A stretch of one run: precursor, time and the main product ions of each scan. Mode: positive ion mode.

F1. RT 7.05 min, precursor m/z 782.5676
**intense** 184.0752	782.5618
**moderate** 146.9831
**faint** 185.0795	577.5269	723.5072	389.3030	780.6028	164.9916	780.5234	599.4928	600.5058	578.5253	305.2667	603.5370	149.1329	184.7971	638.9371	480.3460	779.4750	366.1367	744.8394

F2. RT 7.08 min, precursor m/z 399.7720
**intense** 331.2152	339.2209	357.2302	399.7701
**moderate** 313.2057	340.2304	357.1832	383.3351	332.1586
**faint** 314.2045	133.0942	349.6769	376.9060	340.1960	387.7682	398.0202	165.0340	198.9184	256.2150	332.2198	227.8831	255.2117

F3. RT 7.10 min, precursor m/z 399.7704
**intense** 339.2222
**moderate** 331.2092	399.7762	313.2080	357.2259	331.1778	339.1695	340.2335	332.2190	321.2744
**faint** 354.2347	159.1228	331.1083	164.9694	112.9870	322.2130	383.2681	135.0036	331.1319	300.8855	81.0687	295.1982

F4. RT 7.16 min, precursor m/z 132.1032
**intense** 132.1013
**moderate** 97.0107	86.0958	111.0208	110.0204	120.0244	98.0071	121.0374	109.0192
**faint** 115.9662	89.9090	106.0145

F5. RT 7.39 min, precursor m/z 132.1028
**intense** 132.1005	86.0956

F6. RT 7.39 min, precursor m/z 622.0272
**intense** 622.0302
**faint** 619.3730	393.9624	540.0059	455.9836	331.9634	620.3713	510.6864	540.5690	620.4959	619.4424	186.0781	245.9207	539.8252	457.9795	478.2312	375.1254	477.9998	274.8344	475.9904	269.9480	414.9879

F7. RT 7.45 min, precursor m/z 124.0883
**intense** 124.0876
**moderate** 84.9419

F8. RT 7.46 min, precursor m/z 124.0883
**intense** 124.0879
**moderate** 79.0175

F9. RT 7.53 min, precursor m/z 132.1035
**intense** 86.0956	132.1047
**moderate** 120.0256	121.0409	98.0128
**faint** 88.0136	111.0210	116.9643	114.9523	97.0020	106.0151

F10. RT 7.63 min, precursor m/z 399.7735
**intense** 339.2211	357.2323
**moderate** 331.2119	184.0766	340.2238	230.9997	313.2057	321.2152	357.0702	353.8045	355.9660	337.2191
**faint** 379.3240	186.9786	299.2649	353.8494	137.1318	109.1022	285.2540	212.9217	341.2445	219.0005

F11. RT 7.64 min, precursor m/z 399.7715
**intense** 339.2221	331.2169
**moderate** 357.2359	349.2256	374.8619	361.2319	313.2043
**faint** 151.0165	253.0023	201.1179	357.2758	183.1236	107.9735	287.8414	369.9275	216.9829	293.1123	193.0584	125.0002	245.0715	321.2018	346.0392

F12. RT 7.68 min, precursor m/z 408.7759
**intense** 331.2152
**moderate** 406.3253	313.2140	339.2253	354.1982	360.8380	345.2595	406.2290	275.1468	395.7730	399.2692
**faint** 349.2470	114.9628	366.6584	185.1364	332.1332	408.7716	352.7046	365.2705	370.9347	395.3195	399.0511

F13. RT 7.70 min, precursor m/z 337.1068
**intense** 337.1094
**moderate** 177.1645
**faint** 175.1524	313.1978	335.2260	156.8969	321.1988	273.8731	85.0996	151.1016	217.0078	233.2124	292.9617	296.3345	298.9444

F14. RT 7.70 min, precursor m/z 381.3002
**intense** 381.3033
**moderate** 338.3525	211.0820	199.0279
**faint** 237.1538	371.8112	379.2209	379.3794	340.1816	357.1949	354.9425	196.1762	87.0446	156.1200	287.1782	232.9577	242.0427	379.2652	130.9313	137.9952	147.1195	204.0307

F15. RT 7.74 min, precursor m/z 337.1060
**intense** 337.1054
**faint** 335.2723	213.9396	191.1064	310.9616	313.1887	298.0873	232.9632	250.9963	328.8956	308.8687	316.8963

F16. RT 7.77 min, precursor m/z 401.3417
**intense** 339.2259	399.7751	357.2331	331.2166	383.3392	358.2335	239.2419	401.3399
**moderate** 340.2166	321.2055	365.3410	313.2205	387.7933	163.0180	127.1127	349.2070	301.1648	357.1900	119.0173	283.2686	375.7711	201.1606

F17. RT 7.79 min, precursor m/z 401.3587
**intense** 357.2325	109.1030	331.2200	339.2258
**moderate** 127.1111	340.2285	399.7679	184.0733	365.3263	399.2408	399.2708	383.3299	313.2074	239.2405
**faint** 354.2310	387.0062	399.7292	116.0693	265.2055	388.7954	350.2251	380.2536

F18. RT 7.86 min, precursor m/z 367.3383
**intense** 367.3391
**faint** 233.2298	184.0743	145.1034	159.1166	161.1355	244.9082	108.0898	268.0813	307.1469	325.2912	109.1061	175.1479	247.2461	264.2785	165.1682	201.1577	204.9523	347.2968	117.0633	207.2104	300.2872

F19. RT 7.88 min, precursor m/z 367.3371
**intense** 367.3412
**moderate** 109.0978
**faint** 159.1179	241.1999	214.0342	233.2222	184.0731	157.1092	276.9451	147.1179	241.1800	301.2891	150.1391	205.1959	253.1982	101.0967	179.1771	339.1703	176.9882	213.9530	223.2117	133.1049

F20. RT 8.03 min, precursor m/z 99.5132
**intense** 99.5119	97.0124
**moderate** 88.5009	98.0092

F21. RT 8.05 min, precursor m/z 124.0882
**intense** 123.0564
**moderate** 124.0895
**faint** 123.0932	124.0404	123.0228

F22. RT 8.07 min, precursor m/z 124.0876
**intense** 124.0879
**moderate** 121.0150

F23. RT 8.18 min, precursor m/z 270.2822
**intense** 270.2787
**moderate** 187.9886
**faint** 158.9061	259.9245	172.0157	115.9699	212.1466	242.1888	105.9613	116.9706	135.0074

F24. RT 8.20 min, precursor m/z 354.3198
**intense** 331.3034	354.3181
**faint** 349.2924	176.9152	313.2949	288.9468	332.3040	132.0889	167.1116	301.0892	262.9104	117.0739	153.1112	302.9873	333.3065	284.8507	312.8700	347.8862	254.1375

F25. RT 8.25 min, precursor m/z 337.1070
**intense** 337.1059
**moderate** 145.0030	263.0846
**faint** 313.2063	141.1620	164.0303	243.8740	302.3278	275.9996	322.0819	87.0465	310.8985	189.0135	276.2084	295.9209	290.8696	284.9403	291.8464	296.9116	332.2137	261.2600	257.0769

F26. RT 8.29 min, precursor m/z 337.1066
**intense** 337.1057
**faint** 307.9196	97.0470	239.0191	166.9802	292.8392	311.8723	251.9553	307.2652	288.9210	135.0064	230.9265

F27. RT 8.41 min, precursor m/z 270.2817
**intense** 270.2777
**faint** 252.2662	242.1966	239.1510	235.1581	125.1289	178.1241	84.0803	119.0845	137.0471

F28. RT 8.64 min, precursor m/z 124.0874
**intense** 124.0876
**moderate** 115.9641

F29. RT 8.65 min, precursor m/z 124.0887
**intense** 124.0895
**faint** 115.9649

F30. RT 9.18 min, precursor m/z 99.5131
**intense** 97.0094
**moderate** 88.0058	87.9874
**faint** 75.0752

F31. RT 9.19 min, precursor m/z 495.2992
**intense** 495.3001
**faint** 472.7686	408.7931	475.3268	246.2309	378.9967	85.1005	423.3395	135.9707	284.8184	378.9424	243.0629	476.3187	184.0756	350.7697	372.9245	409.2811	148.1206	386.6834	456.7798	209.1097	384.8552

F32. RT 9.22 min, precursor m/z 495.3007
**intense** 495.3053
**faint** 233.1729	453.3769	243.2526	229.9075	259.0106	420.0177	430.7677	379.8918	251.0060	482.0932	255.2287	282.8172	374.7523	433.1044	450.5269	242.2839	475.1106	477.6855	360.9872	419.2140	480.3909

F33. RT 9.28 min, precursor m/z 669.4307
**intense** 669.4332
**moderate** 667.4595
**faint** 666.9489	87.0449	483.0416	463.3339	519.1137	501.1676	119.0898	424.8105	309.2210	533.3190	184.0766	199.0428	313.1981	366.9413	474.4722	170.0510	195.0913	299.2052	420.9729	432.4576

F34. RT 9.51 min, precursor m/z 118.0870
**intense** 118.0867
**faint** 94.9449

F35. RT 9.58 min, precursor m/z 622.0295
**intense** 622.0309
**moderate** 618.4152
**faint** 619.3741	539.9979	618.9108	248.9172	133.0841	268.9921	620.3742	117.0681	274.9420	101.0956	252.9362	411.9727	599.9689	193.1240	477.9933	188.0100	265.2540	285.8111	362.8715	406.4553

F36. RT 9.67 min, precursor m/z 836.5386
**intense** 651.5360	184.0753	836.5300
**moderate** 652.5355	695.5071	696.5048	653.5323	655.5683	385.2791
**faint** 834.6003	267.2719	131.0883	140.0723	654.5574	834.5271	119.0866	177.0954	777.4862	498.4722	645.9324	159.1170	118.0735

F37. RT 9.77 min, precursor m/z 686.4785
**intense** 545.4525	686.4702
**moderate** 546.4583	87.0460	258.1726	229.1430
**faint** 609.5325	521.4587	115.0732	132.0941	215.1467	185.0914	160.1498	625.4192	644.1110	448.2915	233.1926	431.0292	541.8806	145.0900	211.2039	276.2348

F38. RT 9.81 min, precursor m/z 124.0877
**intense** 124.0868
**faint** 116.9768

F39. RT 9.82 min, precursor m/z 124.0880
**intense** 124.0880
**faint** 116.9658

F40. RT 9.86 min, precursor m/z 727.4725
**intense** 184.0739	727.4735	339.2911
**moderate** 367.3225	392.2896	589.5589
**faint** 724.9907	340.2961	725.5039	590.5580	724.4886	87.0429	364.2672	123.1188	704.9738	81.0730	462.2908	665.4069	86.0960	279.2722	392.2559	186.0777

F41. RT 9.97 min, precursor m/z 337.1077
**intense** 337.1057
**moderate** 335.2247
**faint** 330.9806	198.8635	335.1650	275.1609	219.1116	258.8850	318.0522

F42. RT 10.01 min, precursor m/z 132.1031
**intense** 111.0215	132.1056	86.0940
**moderate** 120.0261	106.0172	115.9667	112.0210	97.0124
**faint** 121.0239	109.0194	98.0080	99.9999	90.9761

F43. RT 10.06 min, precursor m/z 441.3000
**intense** 441.2988
**faint** 421.7249	358.1984	153.1302	425.2284	310.1761	147.0118	279.0922	357.1998	269.9379	290.1452	279.0229	188.9980	254.0720	356.0412	386.2338	198.9846	438.3322	112.1192	439.3701	173.9212	211.9473

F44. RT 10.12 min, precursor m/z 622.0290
**intense** 622.0290
**faint** 619.3736	233.1796	287.9460	558.0182	246.8988	620.3697	289.9469	478.0022	540.0038	603.9174	146.0056	457.9834	305.9673	393.9628	166.1265	394.9675	182.8999	401.0496	302.0899	373.9632	265.2461

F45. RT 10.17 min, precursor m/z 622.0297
**intense** 622.0283
**faint** 540.0071	619.3592	475.9966	620.3546	247.9303	245.9429	619.5204	306.9411	147.0810	293.1076	241.9731	267.9444	331.9579	212.9146	227.9948	270.9387	511.2339	286.9342	351.9628	539.3585	573.3468

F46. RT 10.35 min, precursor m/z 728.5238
**intense** 184.0755	728.5255
**moderate** 726.5063	146.9812
**faint** 339.2921	185.0800	667.4288	521.4598	543.4384	125.0018	725.4873	86.0967	367.3269	392.2991	544.4407	522.4596	589.5499

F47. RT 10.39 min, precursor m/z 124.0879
**intense** 124.0885
**faint** 116.9733

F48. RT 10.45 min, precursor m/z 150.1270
**intense** 150.1271
**faint** 123.0938	133.9315	135.1067

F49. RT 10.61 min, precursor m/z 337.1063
**intense** 337.1075
**faint** 167.0839	115.9656	207.0965	335.2254	318.1180	211.9714	241.8807	319.0374	218.8668	333.1299	335.0890	311.1610	333.7450

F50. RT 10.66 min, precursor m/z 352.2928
**intense** 184.0754
**moderate** 264.2695	343.7949
**faint** 343.2818	195.1400	125.0089	344.3040	249.1470	240.2442	249.0303	265.2745	79.0533	239.2377	293.2053	110.1061	183.0776	306.1528	210.2199	350.1287	95.0850	239.1117	185.0807

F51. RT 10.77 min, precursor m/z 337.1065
**intense** 337.1065
**moderate** 335.2175
**faint** 291.2477	319.2495	134.0947	335.1814	266.1665	125.0220	303.3093	193.9346	263.1338	135.0966	319.2269	238.0756	262.0327	278.1875

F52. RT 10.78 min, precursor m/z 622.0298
**intense** 622.0320
**moderate** 619.3733
**faint** 620.3770	540.0203	175.1360	558.0122	246.9228	391.9792	449.9981	155.1491	227.9270	245.9292	477.9925	354.9363	478.3797	165.9429	416.9763	560.3932	582.3629	247.9671	270.2780	610.4431

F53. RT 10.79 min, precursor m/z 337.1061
**intense** 337.1052
**faint** 289.7827	254.8719	335.2123	237.0449	176.1221	292.9694	269.2688	303.3030	136.0755	204.8869	335.1518	250.9043	177.0964

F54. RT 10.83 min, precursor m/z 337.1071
**intense** 337.1088
**faint** 206.1225	135.1190	85.0978	264.0110	100.0782	335.2058	128.1064	241.1385	317.1393

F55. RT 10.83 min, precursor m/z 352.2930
**intense** 184.0749	264.2707
**moderate** 265.2807	343.7877
**faint** 343.2907	256.2705	185.0755	253.1483	306.2267	79.0568	143.0112	104.0719	309.2043	86.0955	124.9965	265.2513	245.9455	344.7221	83.0834	350.3423	177.1329	305.0870

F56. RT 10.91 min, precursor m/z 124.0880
**intense** 124.0873
**faint** 108.0600

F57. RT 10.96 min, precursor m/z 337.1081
**intense** 335.2350
**moderate** 335.1597	253.9113	318.0777	184.8939	254.8605	307.8659	335.3003	331.9656	277.9046

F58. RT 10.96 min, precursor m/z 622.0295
**intense** 622.0325
**moderate** 619.3728
**faint** 245.9362	226.9803	539.9997	618.3441	190.0461	413.9799	371.9726	356.9530	573.3607	335.2196	451.2275	599.0026	289.9437	311.9536	477.9905	402.7401	615.1053	618.9368	414.9771	457.9908

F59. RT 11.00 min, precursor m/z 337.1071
**intense** 337.1059
**faint** 79.0543	85.1015	128.1057	258.8338	279.0873	335.3069	335.2150	292.2633	224.1409	319.2031	171.8695

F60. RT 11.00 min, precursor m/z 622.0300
**intense** 622.0289
**moderate** 619.3616
**faint** 540.0127	117.0900	475.9893	620.3494	574.3664	618.9000	87.0485	331.9518	325.2613	516.2786	573.3647	558.0248	392.3396	282.2781	371.9893	351.9677	188.0350	455.9866	290.9272	517.3279

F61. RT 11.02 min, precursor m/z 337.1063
**intense** 337.1053
**faint** 335.2079	294.1227	136.1245	237.1508	301.8950	303.3090	319.2472	81.0676	268.0790	197.0433	260.8836	145.0742

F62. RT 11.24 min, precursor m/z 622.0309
**intense** 622.0301
**moderate** 619.3668	620.3732
**faint** 292.9237	540.0013	573.3608	619.4821	477.9849	413.9747	244.9458	270.9821	380.7639	247.9339	431.2874	224.9525	415.9721	272.9997	524.3669	393.9442	340.3473	620.5260	373.9765

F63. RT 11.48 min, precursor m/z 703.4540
**intense** 184.0749	703.4524
**faint** 124.9994	185.0791	119.0858	683.4744	129.0571

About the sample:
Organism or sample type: Mus musculus
MS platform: Bruker impact HD (Q-TOF)
Preparation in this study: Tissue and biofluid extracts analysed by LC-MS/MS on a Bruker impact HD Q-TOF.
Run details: material: fetal brain; treatment: saline (vehicle control); time: embryonic day 17.5
Study: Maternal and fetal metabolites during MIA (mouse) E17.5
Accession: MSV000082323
